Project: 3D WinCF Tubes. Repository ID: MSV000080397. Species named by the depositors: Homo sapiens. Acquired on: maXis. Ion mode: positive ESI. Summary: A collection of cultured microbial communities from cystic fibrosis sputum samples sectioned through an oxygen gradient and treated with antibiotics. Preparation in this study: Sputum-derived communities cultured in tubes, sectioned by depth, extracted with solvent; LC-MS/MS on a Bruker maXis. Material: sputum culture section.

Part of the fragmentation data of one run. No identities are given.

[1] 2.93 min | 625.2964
Peak m/z	relative abundance
84.0409	11.9
86.0611	13.2
187.0727	14.8
187.1076	16.5
216.0823	11.6
268.1340	13.3
269.1288	11.9
286.1391	47.2
287.1409	13.5
343.1561	15.4
357.1753	18.7
456.2082	100.0
457.2107	47.5
622.3146	15.5

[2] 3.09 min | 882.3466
Peak m/z	relative abundance
92.0407	18.4
112.0493	17.1
117.8782	16.3
147.0500	17.1
204.0839	29.0
211.0373	16.6
267.1293	16.8
584.2657	18.9
636.1866	16.6
671.2436	26.7
768.3072	27.2
855.3609	18.7
864.3268	25.4
882.3472	100.0

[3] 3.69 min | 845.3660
Peak m/z	relative abundance
213.0871	17.4
230.1137	23.1
341.1494	60.9
373.1360	18.4
440.2125	18.2
470.1846	51.4
471.1890	20.4
551.2513	24.9
617.2535	22.1
618.2339	28.5
635.2658	100.0
636.2715	37.4
680.2896	25.9
681.2858	20.6

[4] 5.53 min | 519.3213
Peak m/z	relative abundance
88.0420	13.6
96.0756	14.5
132.9883	18.1
200.9415	14.5
225.9980	13.8
239.0612	13.4
260.1633	100.0
261.1692	29.2
262.1764	22.7
273.1738	14.7
277.1339	12.7
314.9348	13.4
320.1104	12.7
409.1651	19.3

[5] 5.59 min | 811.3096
Peak m/z	relative abundance
185.0465	5.9
292.8983	6.6
323.2148	7.0
379.9727	6.1
405.9247	6.2
409.1630	5.8
411.1801	7.8
425.1375	100.0
425.2139	6.5
426.1396	35.4
427.1320	22.8
537.0255	6.5
582.7532	5.9
656.7563	6.3

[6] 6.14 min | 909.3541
Peak m/z	relative abundance
311.2658	9.4
375.0712	7.8
394.2984	7.7
437.1237	9.5
437.1924	100.0
438.1987	46.5
471.1692	8.1
475.2933	9.1
489.1435	8.0
491.1401	15.7
493.3447	9.7
494.3287	9.3
495.1519	17.2
499.1594	36.1

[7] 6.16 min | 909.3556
Peak m/z	relative abundance
85.9008	9.5
262.1721	9.3
437.1923	100.0
438.1958	26.4
439.1984	8.1
455.1863	9.5
492.1373	9.2
494.1069	8.4
495.1495	18.4
496.2345	10.9
497.2225	8.2
499.1654	15.6
507.1516	8.2
547.8498	8.9

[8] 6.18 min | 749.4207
Peak m/z	relative abundance
135.0784	12.5
184.0739	21.9
222.1240	11.2
296.2215	11.6
336.2316	15.1
337.1496	11.4
338.2296	12.7
437.1947	100.0
438.1968	54.2
489.1578	13.6
537.1135	11.4
589.8870	14.0
605.5494	17.0
641.3972	11.6

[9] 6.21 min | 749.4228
Peak m/z	relative abundance
107.0706	12.3
119.0814	12.5
155.0086	11.8
255.1264	11.9
335.3235	12.1
341.1068	11.6
394.7492	14.3
432.2962	11.9
437.1956	100.0
437.2741	11.9
438.1947	35.1
439.1897	21.6
605.5423	16.6
635.7963	12.5

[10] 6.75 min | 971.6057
Peak m/z	relative abundance
104.1046	17.7
126.0503	12.4
184.0663	15.1
459.2431	11.5
460.2298	11.7
496.3360	18.3
497.3375	16.6
518.3207	100.0
519.3269	25.2
520.3154	16.0
523.2858	11.5
598.3267	12.6
781.5587	13.6
969.4792	16.6

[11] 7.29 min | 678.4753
Peak m/z	relative abundance
89.0578	14.0
123.0776	15.1
135.1127	14.0
141.0856	14.2
174.0737	16.1
184.0717	100.0
243.2845	13.5
291.2300	15.1
335.2487	25.5
359.0133	15.1
433.0075	14.0
441.3866	20.0
528.2867	16.3
537.8558	13.5

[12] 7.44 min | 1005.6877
Peak m/z	relative abundance
87.1026	11.6
184.0718	31.4
187.0341	12.2
496.4118	15.0
519.4237	15.0
524.3703	100.0
524.4858	12.4
525.3765	25.5
546.3575	18.1
806.4279	11.8
808.7044	15.2
841.5119	11.8
941.0656	11.4
979.0412	11.6

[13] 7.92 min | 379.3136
Peak m/z	relative abundance
100.0758	14.5
119.0814	12.7
182.0818	39.0
183.0887	28.3
184.0683	18.8
196.0740	12.9
196.0990	11.3
215.1026	13.4
233.2026	12.7
254.1969	12.5
265.2906	14.1
292.8033	12.0
359.2503	12.0
379.3124	100.0

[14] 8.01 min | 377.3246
Peak m/z	relative abundance
124.9968	20.8
135.1193	21.4
147.1174	23.8
160.8410	20.8
182.0842	100.0
184.0757	20.8
184.0918	23.8
194.0913	17.5
195.8149	21.8
209.0913	17.2
232.0744	19.1
235.1217	18.8
237.1316	19.1
262.1653	24.1

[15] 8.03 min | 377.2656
Peak m/z	relative abundance
45.9384	65.2
89.0576	48.2
134.0585	45.1
135.1232	34.8
157.0942	34.2
160.0479	32.3
182.0834	100.0
183.0912	34.8
184.0715	36.0
195.0868	43.9
195.1396	30.5
196.0963	34.8
210.9650	39.6
363.3797	34.8

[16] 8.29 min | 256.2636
Peak m/z	relative abundance
100.0737	21.7
103.0950	20.2
116.1087	16.2
121.0613	17.6
135.1149	17.9
150.0665	15.3
169.0950	6.9
175.0652	15.6
180.0885	18.2
201.0767	15.9
212.1130	21.4
213.1101	16.5
214.0921	11.6
256.2641	100.0

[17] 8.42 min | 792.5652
Peak m/z	relative abundance
184.0729	100.0
185.0789	11.4
186.0786	5.3
604.5322	4.2
605.5510	24.0
606.5508	13.3
652.5424	4.0
788.6057	4.1
789.6109	4.1

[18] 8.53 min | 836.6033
Peak m/z	relative abundance
146.9808	8.0
184.0341	4.4
184.0724	100.0
185.0729	6.3
575.4988	5.5
577.5287	6.1
649.5375	6.8
653.5432	4.7
718.4976	6.9
775.5524	4.6
802.5815	5.7
818.5807	8.0
834.5755	5.7
836.6030	12.0

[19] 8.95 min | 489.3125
Peak m/z	relative abundance
126.0728	6.1
163.1437	11.2
184.0719	6.1
191.1700	7.4
201.0543	6.5
202.0533	8.2
206.0571	6.2
211.1387	6.0
221.0558	7.1
242.1045	7.6
269.1380	7.4
389.3257	6.1
473.3244	5.9
489.3126	100.0

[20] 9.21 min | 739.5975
Peak m/z	relative abundance
120.9671	7.5
164.0069	9.5
184.0727	100.0
185.0757	31.5
186.0750	7.8
381.3030	9.3
385.2310	10.2
558.4860	9.1
599.5040	14.0
600.4965	5.7
601.5199	23.2
602.5270	5.6
603.5266	6.6
683.4881	8.3

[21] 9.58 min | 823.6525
Peak m/z	relative abundance
96.0853	4.7
162.9481	4.6
184.0738	64.0
186.0718	5.4
227.0867	4.7
423.3227	100.0
424.3262	28.5
425.3312	7.8
441.3349	25.5
442.3316	12.1
464.3552	11.9
698.4752	5.4
756.5403	6.1
779.5468	5.7

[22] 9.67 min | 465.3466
Peak m/z	relative abundance
83.0795	10.5
142.0929	12.1
181.0740	10.5
181.0927	10.5
191.1806	10.8
195.0867	15.1
258.0872	11.0
328.3199	11.5
377.2945	100.0
378.2922	27.9
379.2964	16.0
405.2902	45.0
423.2991	17.7
424.3062	12.6

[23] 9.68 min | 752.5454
Peak m/z	relative abundance
117.0886	15.7
184.0727	100.0
186.1210	24.2
270.7083	19.5
361.2764	36.6
362.2731	20.4
392.2921	39.8
551.5006	14.9
611.5385	24.6
613.5593	20.1
695.4555	27.9
697.4716	21.6
749.6298	17.1
750.5344	24.4

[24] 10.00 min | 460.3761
Peak m/z	relative abundance
91.0517	10.5
137.0908	9.7
154.0818	10.1
232.1444	9.7
241.0663	14.8
299.1711	9.6
402.3605	9.0
418.3264	47.5
419.3382	19.5
419.3852	10.7
424.2989	9.0
458.3567	13.7
458.4536	9.9
460.3766	100.0

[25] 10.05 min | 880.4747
Peak m/z	relative abundance
184.0753	22.9
265.9832	13.9
268.0052	14.4
283.9994	18.8
305.9798	100.0
306.9793	50.5
353.1798	13.5
518.3140	13.7
576.5078	14.8
585.2656	13.0
603.5303	14.8
605.5486	12.2
780.5698	12.4
880.4729	31.9

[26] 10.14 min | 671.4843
Peak m/z	relative abundance
81.0681	15.1
87.0396	19.1
88.0458	14.8
111.1171	15.8
209.1130	18.1
213.1132	14.1
263.2484	14.8
264.2672	14.1
282.2837	21.9
338.2711	15.6
375.2503	15.6
588.3915	19.1
615.4938	15.1
671.4845	100.0

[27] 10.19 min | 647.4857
Peak m/z	relative abundance
109.1003	13.9
117.9650	9.2
120.9611	9.3
171.1048	10.2
184.0737	18.1
229.1593	11.6
264.2693	24.3
265.2816	9.0
313.2745	11.8
335.2243	14.9
352.2552	8.8
607.9752	9.8
645.4741	12.7
647.4881	100.0

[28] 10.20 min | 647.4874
Peak m/z	relative abundance
95.0304	7.4
115.0767	7.0
120.0772	7.5
137.1190	6.8
199.1313	7.6
229.1430	7.0
262.2585	7.3
264.2637	7.0
313.2733	7.4
314.2902	7.5
335.2210	23.1
481.4643	7.4
645.4811	12.1
647.4882	100.0

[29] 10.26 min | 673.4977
Peak m/z	relative abundance
120.0812	7.0
121.1028	6.8
122.0080	6.8
141.0877	9.1
146.9753	7.4
173.1148	7.5
177.1343	8.5
189.0921	7.4
235.2407	6.8
261.7215	8.9
339.2914	7.7
477.7843	7.4
671.4847	22.1
673.5021	100.0

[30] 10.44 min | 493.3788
Peak m/z	relative abundance
103.0527	13.5
166.0869	11.8
253.0416	27.6
309.1073	14.5
333.1830	12.3
405.3271	100.0
406.3308	45.3
433.3238	80.6
434.3274	41.4
451.3323	54.5
452.3390	21.8
454.3255	18.1
455.3223	21.0
493.3744	14.0
